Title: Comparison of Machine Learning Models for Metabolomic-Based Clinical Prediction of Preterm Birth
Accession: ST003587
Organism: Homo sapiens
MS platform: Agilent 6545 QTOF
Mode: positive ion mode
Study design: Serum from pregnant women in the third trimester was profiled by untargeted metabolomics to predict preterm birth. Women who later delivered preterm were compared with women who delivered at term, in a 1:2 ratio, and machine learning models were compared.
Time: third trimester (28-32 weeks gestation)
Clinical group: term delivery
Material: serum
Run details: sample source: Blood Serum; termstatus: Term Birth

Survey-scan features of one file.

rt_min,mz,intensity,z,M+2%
5.78,224.126,8.6e2,-,-
5.78,227.126,8.5e2,-,-
5.78,245.174,7.5e2,-,-
5.78,183.078,3.3e3,-,-
5.78,98.984,1.4e3,-,-
5.79,246.094,8.1e2,-,-
5.79,309.226,7.1e2,-,-
5.80,415.124,1.0e3,-,-
5.80,538.326,9.9e2,-,-
5.81,343.135,4.3e3,1,-
5.81,174.090,6.7e2,-,-
5.81,238.141,2.5e3,1,-
5.81,164.071,6.2e2,-,-
5.82,309.130,1.3e3,-,-
5.82,301.161,1.0e3,-,-
5.82,327.176,8.7e2,-,-
5.82,242.247,7.6e2,-,-
5.82,537.322,4.2e3,-,-
5.82,200.127,2.3e3,-,-
5.82,311.109,7.6e2,-,-
5.83,359.008,1.0e3,-,-
5.83,169.086,1.1e3,-,-
5.84,206.114,1.1e3,-,-
5.84,290.044,7.7e2,-,-
5.84,161.064,1.6e3,-,-
5.84,218.087,9.9e2,-,-
5.84,156.067,9.4e2,-,-
5.85,311.145,4.0e3,-,-
5.85,205.083,3.9e3,-,-
5.85,292.069,3.8e3,1,-
5.85,251.088,2.8e3,1,-
5.85,225.109,1.5e3,-,-
5.85,247.085,1.5e3,-,-
5.85,71.085,1.4e3,-,-
5.85,212.097,1.0e3,-,-
5.85,202.112,1.0e3,-,-
5.85,507.275,8.7e2,-,-
5.85,229.076,8.0e2,-,-
5.85,419.193,6.3e2,-,-
5.85,99.080,3.7e3,-,-
5.85,482.189,3.3e3,1,-
5.85,235.092,1.9e3,-,-
5.85,434.158,1.9e3,1,-
5.85,191.128,1.8e3,-,-
5.85,281.098,1.8e3,-,-
5.85,188.000,1.7e3,-,-
5.85,269.099,1.4e3,-,-
5.85,405.205,1.2e3,-,-
5.85,219.098,1.0e3,-,-
5.85,155.038,9.7e2,-,-
5.85,297.169,8.5e2,-,-
5.85,203.105,7.9e2,-,-
5.85,377.046,7.4e2,-,-
5.85,112.990,6.6e2,-,-
5.85,425.211,6.6e2,-,-
5.86,172.028,2.7e3,-,-
5.86,273.109,1.2e3,-,-
5.86,343.066,7.1e2,-,-
5.86,291.050,6.7e2,-,-
5.87,295.114,3.3e3,1,-
5.87,237.109,2.2e3,1,-
5.87,239.088,4.4e3,1,-
5.87,581.349,3.0e3,-,-
5.87,203.066,1.9e3,-,-
5.87,136.056,1.2e3,-,-
5.87,141.091,6.4e2,-,-
5.88,194.088,9.0e2,-,-
5.89,375.234,3.2e3,1,-
5.89,283.151,1.5e3,-,-
5.89,582.351,8.2e2,-,-
5.89,244.263,6.9e2,-,-
5.89,174.185,6.4e2,-,-
5.90,179.598,1.2e3,2,-
5.90,265.104,1.1e3,-,-
5.90,211.095,1.7e3,-,-
5.90,430.330,1.4e3,1,-
5.90,129.091,8.4e2,-,-
5.91,259.151,1.6e3,-,-
5.91,329.192,1.4e3,-,-
5.91,214.075,9.2e2,-,-
5.92,105.052,1.5e3,-,-
5.92,84.538,8.1e2,-,-
5.92,125.565,7.0e2,-,-
5.92,363.272,1.9e3,1,-
5.93,156.138,4.3e3,1,-
5.93,305.134,6.4e2,-,-
5.93,355.125,2.3e3,1,-
5.94,229.141,4.6e3,1,-
5.94,301.117,7.5e2,-,-
5.95,279.156,2.4e3,-,-
5.95,420.263,1.0e3,-,-
5.96,625.375,2.0e3,1,-
5.96,149.060,2.0e3,-,-
5.96,551.301,8.7e2,-,-
5.97,152.017,2.2e3,-,-
5.97,105.033,6.4e2,-,-
5.98,327.176,1.1e3,-,-
5.99,195.099,2.7e3,-,-
5.99,139.111,1.4e3,-,-
5.99,217.080,6.7e2,-,-
